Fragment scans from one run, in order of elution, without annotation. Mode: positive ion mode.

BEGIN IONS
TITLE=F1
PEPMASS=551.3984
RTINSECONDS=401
112.030 4
124.996 5
131.000 8
133.100 6
149.015 7
167.022 5
184.075 8
197.125 4
206.124 11
223.049 4
243.145 13
263.239 4
283.177 4
337.206 21
355.215 4
374.078 4
374.261 100
374.316 5
374.763 66
375.233 4
375.263 9
551.398 4
END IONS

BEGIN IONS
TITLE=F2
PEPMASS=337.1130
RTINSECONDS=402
80.950 100
95.085 69
121.101 72
187.150 69
249.177 90
297.175 90
315.077 72
329.175 79
332.221 93
END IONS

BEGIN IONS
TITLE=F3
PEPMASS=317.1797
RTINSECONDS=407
81.070 18
97.968 24
141.054 16
142.999 16
149.014 13
181.025 17
187.039 19
193.045 12
205.066 16
213.082 17
235.089 13
239.064 12
239.091 12
245.117 21
255.030 12
257.174 13
267.178 13
274.002 16
287.167 15
297.117 13
315.193 21
317.179 100
END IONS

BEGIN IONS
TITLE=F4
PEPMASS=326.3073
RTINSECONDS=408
77.009 10
83.085 8
90.974 8
95.013 8
95.085 16
107.074 8
119.043 7
121.100 8
123.117 9
124.005 10
135.115 9
198.152 6
215.047 7
240.910 7
267.235 7
292.193 6
303.181 6
308.314 8
309.271 23
320.134 9
324.195 14
326.309 100
END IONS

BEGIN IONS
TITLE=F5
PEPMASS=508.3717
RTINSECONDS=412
104.108 84
105.106 6
124.995 17
144.100 7
184.075 55
194.997 6
196.008 8
211.145 6
216.932 7
334.328 7
335.073 6
336.315 9
337.277 8
338.283 6
356.023 6
367.324 27
369.359 7
449.247 6
462.220 6
483.351 9
505.300 10
508.375 100
END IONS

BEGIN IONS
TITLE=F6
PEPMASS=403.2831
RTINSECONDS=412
117.962 4
136.928 5
172.946 6
214.984 7
278.888 5
317.175 5
351.958 6
362.702 10
378.005 13
385.012 8
393.268 6
395.175 8
395.980 9
400.773 6
401.151 5
401.223 6
401.316 10
401.345 7
403.287 100
END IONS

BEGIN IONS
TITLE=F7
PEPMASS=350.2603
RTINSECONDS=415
93.020 2
95.087 3
112.002 1
112.028 9
121.033 4
131.001 1
131.033 2
167.023 2
209.034 1
212.138 3
223.046 6
231.144 38
232.151 2
239.236 4
240.244 2
283.980 2
313.210 1
313.275 7
314.276 3
331.220 3
331.287 2
350.259 100
END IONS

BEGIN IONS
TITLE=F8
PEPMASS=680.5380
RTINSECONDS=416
231.144 4
350.260 12
350.762 4
353.267 100
354.270 14
515.399 8
515.901 5
END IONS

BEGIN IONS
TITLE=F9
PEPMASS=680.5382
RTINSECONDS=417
231.144 4
350.260 13
350.763 7
353.268 100
354.271 14
515.401 9
515.902 6
516.401 2
END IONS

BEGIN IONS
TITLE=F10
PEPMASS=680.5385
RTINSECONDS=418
112.028 3
231.145 6
350.260 17
350.762 7
353.268 100
354.269 16
515.400 10
515.898 5
516.400 2
END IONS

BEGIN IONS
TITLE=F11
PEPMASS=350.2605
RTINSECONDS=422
97.100 4
112.032 4
113.026 4
121.034 5
137.021 6
149.016 4
151.006 6
167.035 4
184.074 6
223.053 9
231.142 5
239.239 10
240.127 5
240.245 5
245.163 4
313.211 7
313.282 7
314.283 5
316.722 5
331.216 37
332.215 9
350.260 100
END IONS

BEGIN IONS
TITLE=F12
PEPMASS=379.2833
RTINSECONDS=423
85.102 8
99.990 5
174.999 3
177.112 5
223.037 4
225.101 4
239.151 3
240.247 4
263.129 3
295.194 4
313.136 3
314.283 3
337.737 4
347.097 4
358.268 3
359.245 4
376.774 4
379.281 100
END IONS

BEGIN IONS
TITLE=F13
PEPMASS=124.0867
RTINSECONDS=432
94.027 4
108.038 5
124.089 100
END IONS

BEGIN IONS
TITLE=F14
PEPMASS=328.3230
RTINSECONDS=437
110.104 14
112.119 6
122.106 6
149.133 8
226.107 4
241.015 5
267.263 5
269.004 7
279.240 5
310.315 11
311.267 7
311.299 5
321.174 8
328.324 100
END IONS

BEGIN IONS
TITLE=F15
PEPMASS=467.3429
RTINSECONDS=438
98.985 18
138.904 13
144.051 12
178.122 14
188.075 28
205.095 16
225.066 14
249.248 11
257.955 19
262.235 12
294.279 20
294.314 100
295.289 13
295.321 27
301.278 12
312.321 23
415.151 12
418.373 13
445.209 12
448.312 18
450.327 16
452.684 11
END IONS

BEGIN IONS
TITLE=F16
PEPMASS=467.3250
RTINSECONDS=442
104.102 10
112.119 9
151.007 9
205.090 7
294.318 100
295.322 12
312.329 16
313.271 6
325.317 11
327.056 7
339.292 7
342.816 6
342.971 7
351.221 7
383.740 7
390.288 7
392.296 6
399.886 7
408.301 8
426.317 7
464.257 7
467.329 34
END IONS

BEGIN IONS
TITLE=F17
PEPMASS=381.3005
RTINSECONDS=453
86.058 6
157.014 11
159.010 4
169.000 5
177.125 4
184.070 5
188.987 7
190.006 7
193.007 5
209.057 7
230.054 6
259.090 8
291.890 7
312.136 5
323.257 8
338.337 6
339.185 17
341.163 7
357.195 13
359.187 6
373.304 6
381.298 100
END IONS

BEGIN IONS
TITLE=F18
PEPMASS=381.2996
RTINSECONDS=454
157.021 3
159.020 1
179.050 1
181.013 1
181.053 2
189.003 3
195.066 2
203.021 2
211.063 1
213.040 1
221.082 1
338.347 4
339.160 3
339.186 2
340.860 1
357.196 10
358.195 1
359.193 3
360.195 2
364.287 1
379.188 2
381.298 100
END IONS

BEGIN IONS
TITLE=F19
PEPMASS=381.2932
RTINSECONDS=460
109.085 14
109.102 100
124.084 17
127.110 23
137.136 10
167.150 14
184.072 14
185.110 10
203.021 12
212.969 14
216.054 9
224.020 11
293.287 12
303.305 13
338.349 24
340.181 9
344.792 11
359.192 11
365.348 12
END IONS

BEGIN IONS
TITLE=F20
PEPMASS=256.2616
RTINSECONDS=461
84.080 78
88.072 59
115.960 57
119.085 51
176.105 68
205.973 73
212.247 100
214.954 81
245.053 65
END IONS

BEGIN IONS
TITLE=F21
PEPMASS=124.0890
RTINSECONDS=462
83.059 8
102.942 7
107.055 5
115.962 6
116.973 8
124.086 100
END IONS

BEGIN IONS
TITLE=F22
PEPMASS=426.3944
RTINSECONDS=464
85.097 5
124.016 5
138.128 13
139.136 6
166.123 6
184.132 43
240.271 7
241.262 5
242.288 21
243.286 8
368.756 5
368.997 6
376.465 5
380.385 15
402.978 6
404.995 5
408.385 100
409.341 6
409.389 36
423.409 6
424.358 6
426.398 66
END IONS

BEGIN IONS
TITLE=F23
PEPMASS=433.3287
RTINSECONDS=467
90.976 14
133.097 7
152.993 10
158.965 23
162.199 8
163.115 6
169.083 8
184.890 7
205.135 11
226.944 17
235.091 7
245.028 7
298.974 8
314.838 7
320.836 8
374.280 10
387.936 10
415.367 8
431.239 7
431.360 9
431.716 7
433.330 100
END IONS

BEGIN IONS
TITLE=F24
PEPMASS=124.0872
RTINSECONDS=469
83.058 3
124.086 100
END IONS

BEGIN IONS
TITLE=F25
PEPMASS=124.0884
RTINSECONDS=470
83.056 4
115.964 3
116.975 5
124.088 100
END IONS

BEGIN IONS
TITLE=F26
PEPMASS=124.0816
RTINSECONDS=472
83.058 100
115.903 96
119.954 78
END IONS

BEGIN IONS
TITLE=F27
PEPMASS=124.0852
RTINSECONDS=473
107.052 9
124.087 100
END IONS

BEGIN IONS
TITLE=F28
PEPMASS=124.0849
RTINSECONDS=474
105.956 3
124.085 100
END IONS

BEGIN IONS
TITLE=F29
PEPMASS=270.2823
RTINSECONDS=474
88.075 7
105.069 8
172.077 7
201.886 5
212.083 5
231.135 12
252.274 16
270.283 100
END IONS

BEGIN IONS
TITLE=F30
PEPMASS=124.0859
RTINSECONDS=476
82.928 3
115.963 3
124.086 100
END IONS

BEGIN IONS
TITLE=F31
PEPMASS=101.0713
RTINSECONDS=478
98.007 18
101.071 100
END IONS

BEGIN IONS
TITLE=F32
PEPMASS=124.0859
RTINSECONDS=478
83.058 2
115.964 4
116.973 4
124.088 100
END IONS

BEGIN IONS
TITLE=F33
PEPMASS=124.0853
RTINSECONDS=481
83.060 4
115.963 3
116.973 9
124.086 100
END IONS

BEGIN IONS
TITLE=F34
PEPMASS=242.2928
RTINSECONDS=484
154.834 100
160.983 89
166.987 64
184.887 93
END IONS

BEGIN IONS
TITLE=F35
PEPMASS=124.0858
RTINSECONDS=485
116.965 3
124.087 100
END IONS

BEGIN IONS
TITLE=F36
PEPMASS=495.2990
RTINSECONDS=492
76.044 8
152.963 8
163.912 9
184.075 8
184.889 10
226.951 14
234.997 8
252.875 7
258.112 6
271.061 6
313.271 10
316.171 10
342.778 9
346.787 16
367.794 9
396.927 7
426.714 9
450.811 7
475.993 6
489.990 11
492.973 8
495.301 100
END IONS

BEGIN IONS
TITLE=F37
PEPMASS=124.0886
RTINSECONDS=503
83.061 4
115.968 2
116.968 2
121.967 1
124.086 100
END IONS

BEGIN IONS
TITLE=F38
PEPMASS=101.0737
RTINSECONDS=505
96.995 9
98.009 8
101.072 100
END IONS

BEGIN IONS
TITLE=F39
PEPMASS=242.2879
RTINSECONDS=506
85.098 8
108.044 7
123.077 8
162.888 10
173.159 8
184.178 5
184.895 10
189.054 6
194.191 10
212.116 7
242.285 100
END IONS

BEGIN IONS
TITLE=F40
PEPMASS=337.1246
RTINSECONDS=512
132.988 44
158.962 54
163.062 62
169.033 59
198.173 100
201.889 95
217.031 49
222.174 46
236.034 72
254.247 46
268.953 56
273.874 56
280.112 59
295.203 54
296.136 56
310.177 92
335.222 74
END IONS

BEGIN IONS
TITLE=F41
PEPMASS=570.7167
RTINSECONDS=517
80.947 12
105.000 11
139.070 10
142.942 15
149.043 15
162.964 11
184.891 12
197.219 11
235.198 11
240.971 15
250.913 14
267.185 13
282.283 10
307.962 12
392.175 14
505.700 13
523.020 11
535.242 15
541.787 11
568.461 15
568.699 10
570.719 100
END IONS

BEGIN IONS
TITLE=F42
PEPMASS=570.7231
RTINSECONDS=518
115.957 3
138.055 3
200.957 5
232.061 4
248.171 4
266.980 3
288.975 3
295.190 3
300.288 5
301.274 3
331.979 3
342.825 5
344.864 4
407.724 3
444.986 3
447.298 3
467.748 3
541.389 4
565.709 4
567.396 4
567.818 3
570.723 100
END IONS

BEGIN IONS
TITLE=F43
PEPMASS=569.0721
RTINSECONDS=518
104.992 53
110.103 45
116.083 73
135.120 43
147.153 43
148.009 47
184.897 59
190.905 49
228.952 45
234.172 49
262.865 59
283.914 49
284.807 100
294.885 51
301.977 51
310.309 84
366.793 53
400.255 47
400.829 53
548.346 61
567.291 45
567.391 47
END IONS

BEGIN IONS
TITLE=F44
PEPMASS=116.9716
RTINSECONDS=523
74.934 13
76.077 18
92.946 29
104.851 13
116.971 100
END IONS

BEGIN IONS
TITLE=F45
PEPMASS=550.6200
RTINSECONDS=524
81.069 2
90.977 3
120.983 3
138.059 3
145.091 3
228.962 2
263.239 3
264.261 7
284.812 3
286.813 3
296.329 3
298.355 4
299.345 3
300.284 2
312.308 3
357.319 3
368.943 2
484.788 3
547.496 2
548.401 3
548.497 3
550.628 100
END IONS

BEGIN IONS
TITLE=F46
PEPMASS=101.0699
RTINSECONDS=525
83.084 3
92.948 3
97.987 5
101.070 100
END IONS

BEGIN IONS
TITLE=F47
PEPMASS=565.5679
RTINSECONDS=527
135.006 7
140.066 10
158.964 9
182.852 6
185.885 6
226.949 8
250.251 8
281.292 7
282.276 34
283.281 18
285.831 10
299.303 22
304.824 7
308.333 9
309.325 15
310.309 100
311.317 13
312.266 7
312.321 9
326.815 8
352.815 7
563.348 11
END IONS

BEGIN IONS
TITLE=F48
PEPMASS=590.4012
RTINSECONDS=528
184.890 7
190.901 6
200.954 6
213.105 5
218.923 5
231.079 8
250.825 5
252.882 5
256.171 5
264.265 7
267.842 6
310.310 6
352.885 6
447.285 5
477.436 6
546.534 8
565.008 5
580.152 5
582.382 5
587.547 100
588.552 34
590.404 94
END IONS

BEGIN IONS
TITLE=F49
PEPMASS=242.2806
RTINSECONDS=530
85.099 7
90.975 4
92.057 6
106.935 3
107.969 3
125.971 3
160.931 5
161.970 3
184.896 10
186.113 3
200.150 3
217.061 3
220.994 3
228.901 4
231.907 3
242.283 100
END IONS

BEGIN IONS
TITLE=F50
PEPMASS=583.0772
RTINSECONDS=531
81.016 36
81.031 74
90.977 36
117.089 34
149.025 33
171.126 41
204.176 34
242.847 43
247.832 39
266.984 34
280.252 36
285.248 41
297.293 33
299.140 100
301.146 33
304.802 36
325.302 34
340.788 40
371.159 44
378.347 33
380.755 34
492.384 43
END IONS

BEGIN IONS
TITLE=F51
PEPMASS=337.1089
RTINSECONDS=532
100.074 89
130.042 100
132.990 78
220.253 85
225.042 93
249.124 67
258.868 85
272.827 85
281.869 59
282.282 89
297.152 59
298.182 89
335.216 67
END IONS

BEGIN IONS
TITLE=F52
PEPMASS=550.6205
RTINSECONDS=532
101.075 2
174.107 2
184.885 6
216.923 3
227.170 2
240.986 2
243.936 2
252.959 3
284.812 2
298.349 10
299.349 2
345.904 2
379.829 3
385.777 2
411.855 3
417.255 3
534.561 2
535.906 4
548.349 2
548.444 2
548.615 2
550.629 100
END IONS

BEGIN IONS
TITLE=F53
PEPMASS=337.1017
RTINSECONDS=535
86.061 6
87.053 4
97.103 4
107.964 3
175.110 3
181.165 4
182.052 4
184.889 3
190.895 3
251.200 3
270.866 3
270.955 4
297.281 4
321.276 4
335.155 4
335.220 4
337.106 100
END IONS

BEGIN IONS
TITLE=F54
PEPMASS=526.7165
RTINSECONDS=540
90.971 7
132.980 5
184.078 5
188.910 15
190.902 100
190.974 9
191.904 22
206.922 8
208.904 11
209.914 8
226.952 23
252.877 7
302.807 4
320.874 5
366.825 4
410.717 5
446.711 5
461.296 5
483.068 6
523.605 6
524.356 5
524.402 7
END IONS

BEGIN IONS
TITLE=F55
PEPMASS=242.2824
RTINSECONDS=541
87.978 22
107.968 100
115.965 19
139.146 18
156.929 19
158.956 22
174.086 14
213.186 21
233.900 19
END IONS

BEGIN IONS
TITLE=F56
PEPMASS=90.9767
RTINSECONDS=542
79.000 100
88.004 89
END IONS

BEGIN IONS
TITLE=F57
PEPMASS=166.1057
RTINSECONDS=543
80.048 11
84.027 12
120.083 11
123.087 9
124.086 100
125.089 39
137.108 12
148.081 17
END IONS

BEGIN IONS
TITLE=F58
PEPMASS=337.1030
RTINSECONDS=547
109.100 3
117.067 4
152.009 3
174.105 4
185.083 3
200.959 9
203.050 3
269.863 3
278.176 4
335.251 6
337.103 100
END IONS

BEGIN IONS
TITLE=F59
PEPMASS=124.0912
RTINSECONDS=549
83.060 100
97.077 57
107.061 50
END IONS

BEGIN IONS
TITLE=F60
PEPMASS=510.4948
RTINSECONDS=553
80.952 6
85.099 5
139.144 5
168.043 5
175.925 7
226.963 7
236.239 51
252.269 11
254.247 7
264.268 45
265.261 10
343.788 6
371.817 5
462.472 8
474.473 10
475.475 12
476.395 6
492.342 9
492.479 100
493.483 43
494.483 6
508.333 5
END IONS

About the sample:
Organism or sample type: Homo sapiens
Acquired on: impact
Time: day 0
Material: feces
Clinical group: healthy
Extract: ethanol-water (9:1)
Method: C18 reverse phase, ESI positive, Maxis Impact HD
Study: Malawi Legume Study
Tags: Stool, metabolomics
MassIVE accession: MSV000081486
